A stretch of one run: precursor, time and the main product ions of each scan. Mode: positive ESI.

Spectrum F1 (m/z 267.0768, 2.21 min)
strong (>30%): 136.0607
medium (5-30%): 111.0185 119.0356 136.0077 137.0542 147.0364 161.0659 175.1238 176.0458 208.0039

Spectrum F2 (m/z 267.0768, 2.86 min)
strong (>30%): 100.0749 111.0441 125.0162 125.0687 136.0613
medium (5-30%): 108.0516 114.0397 120.9510 207.0414 219.0440

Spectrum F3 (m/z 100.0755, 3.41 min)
strong (>30%): 100.0747

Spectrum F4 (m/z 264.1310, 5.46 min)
strong (>30%): 100.0646 106.9883 107.0490 120.0781 122.9849 123.0770 130.0219 133.0829 142.1041 150.9771

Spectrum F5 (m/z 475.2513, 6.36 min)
strong (>30%): 181.0962 219.0423 267.0470
medium (5-30%): 182.0995 225.0599 227.1387 249.1194 265.0847 268.0496 273.0643

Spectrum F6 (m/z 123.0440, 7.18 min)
strong (>30%): 107.0487 107.0697

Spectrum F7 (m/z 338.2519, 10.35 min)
strong (>30%): 120.0823 121.0837 133.0749 147.0909 171.0889 177.0644 182.9367
medium (5-30%): 115.0470 138.0207 145.0304

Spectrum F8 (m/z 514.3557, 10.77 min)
strong (>30%): 110.0732 115.0756 120.0771 125.0414 133.0863 157.1157 162.0911 223.1265 227.0349 412.1661

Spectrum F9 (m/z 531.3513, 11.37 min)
strong (>30%): 235.1176
medium (5-30%): 110.0709 162.1001 513.3386 531.3516
weak (<5%): 125.0961 207.1211

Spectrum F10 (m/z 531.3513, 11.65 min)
strong (>30%): 235.1179
medium (5-30%): 110.0702 112.1115 531.3493
weak (<5%): 109.1006 207.1226

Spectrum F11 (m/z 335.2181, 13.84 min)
strong (>30%): 107.0840 111.0239 131.0837 145.0498 162.0288 164.0148 202.0546 229.1953 233.1115 277.1703

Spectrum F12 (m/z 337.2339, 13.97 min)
strong (>30%): 109.0732 109.1022 119.0847 124.0051 145.0887 159.0932 169.8613 172.0835 208.0506 232.1019

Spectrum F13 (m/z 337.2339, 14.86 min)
strong (>30%): 119.0870 121.0885 125.0163 135.0889 143.0851 197.0929 205.0714 230.1331 282.7849 310.0865

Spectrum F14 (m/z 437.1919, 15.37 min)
strong (>30%): 108.0438 109.1008 137.0956 201.0994 252.0868 337.2000
medium (5-30%): 147.0056 209.0744 303.1227 437.1965

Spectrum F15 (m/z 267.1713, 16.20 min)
strong (>30%): 107.0833 111.0224 163.0371 205.0761
medium (5-30%): 111.0459 115.0513 131.0757 197.1114 208.0916 214.8271

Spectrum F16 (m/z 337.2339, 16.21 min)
strong (>30%): 111.0227 125.0042 147.1125 167.0797 175.0386 178.1437 205.1694 235.1251 278.1327 291.1731

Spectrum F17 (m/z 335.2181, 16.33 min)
strong (>30%): 110.9743 112.9882 119.0737 139.0193 178.0831 245.0650 266.1066
medium (5-30%): 133.1023 149.1082 263.1011

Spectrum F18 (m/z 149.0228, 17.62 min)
strong (>30%): 103.4188 113.2579

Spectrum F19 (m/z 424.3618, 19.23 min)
strong (>30%): 111.1160 113.0952 125.0726 126.0718 133.0818 164.0797 192.1110 199.0431 213.0880 266.1896

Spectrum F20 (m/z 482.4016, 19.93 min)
strong (>30%): 133.0842
medium (5-30%): 100.1099 133.0270 173.0582 187.0739 208.0839 211.0762 225.0889 290.2068 403.2862

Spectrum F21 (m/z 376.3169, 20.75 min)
strong (>30%): 121.0632 150.1104
medium (5-30%): 123.0907 166.0425 171.1375 191.0640 249.1547 300.0126 303.2120
weak (<5%): 166.0560

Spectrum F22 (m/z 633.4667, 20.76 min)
strong (>30%): 633.4608
medium (5-30%): 105.0321 221.1133 225.1075 321.2372 335.2169 337.2335 353.2267 514.2930 615.4541

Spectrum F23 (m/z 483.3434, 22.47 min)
strong (>30%): 173.0577 201.0546
medium (5-30%): 105.0314 105.0692 117.0696 147.0436 178.1255 183.0758 187.0753 227.0654

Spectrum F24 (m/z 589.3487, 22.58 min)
strong (>30%): 101.0234 147.0775 155.0352 173.0583 224.0829 225.0913 226.1555 235.0696 263.1012 435.3151

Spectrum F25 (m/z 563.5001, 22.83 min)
strong (>30%): 105.0682 107.0879 111.0801 121.1003 127.0745 164.1451 175.1447 241.0822 393.3120
medium (5-30%): 338.1328

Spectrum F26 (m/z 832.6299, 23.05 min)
strong (>30%): 111.1136 133.0855 177.1111
medium (5-30%): 117.0922 135.0968 167.1426 175.0881 225.2549 356.1297 357.3192

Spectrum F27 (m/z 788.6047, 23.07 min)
strong (>30%): 133.0837
medium (5-30%): 117.0873 159.0624 198.0576 210.1062 227.1966 266.0196 313.1207 340.0591 659.7435

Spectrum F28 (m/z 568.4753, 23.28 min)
strong (>30%): 100.1093 133.0847 223.0721 224.0696 250.1003 282.0509 343.1309
medium (5-30%): 149.1307 183.0910 187.0727

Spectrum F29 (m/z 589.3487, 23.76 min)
strong (>30%): 155.0337
medium (5-30%): 107.0840 127.0386 187.0740 209.0898 211.0717 235.0750 237.0847 249.0892 434.3153

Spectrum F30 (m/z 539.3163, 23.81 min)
strong (>30%): 157.0631 187.0729 225.0905 237.0880 238.0972 251.1059 265.1207
medium (5-30%): 185.0583 199.0735 208.0829

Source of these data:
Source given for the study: Environmental
Instrument: Agilent 6545 LC/Q-TOF
Medium: GAM medium
Treatment: Nabumetone
Dataset: Drug metabolism by the human gut microbiome
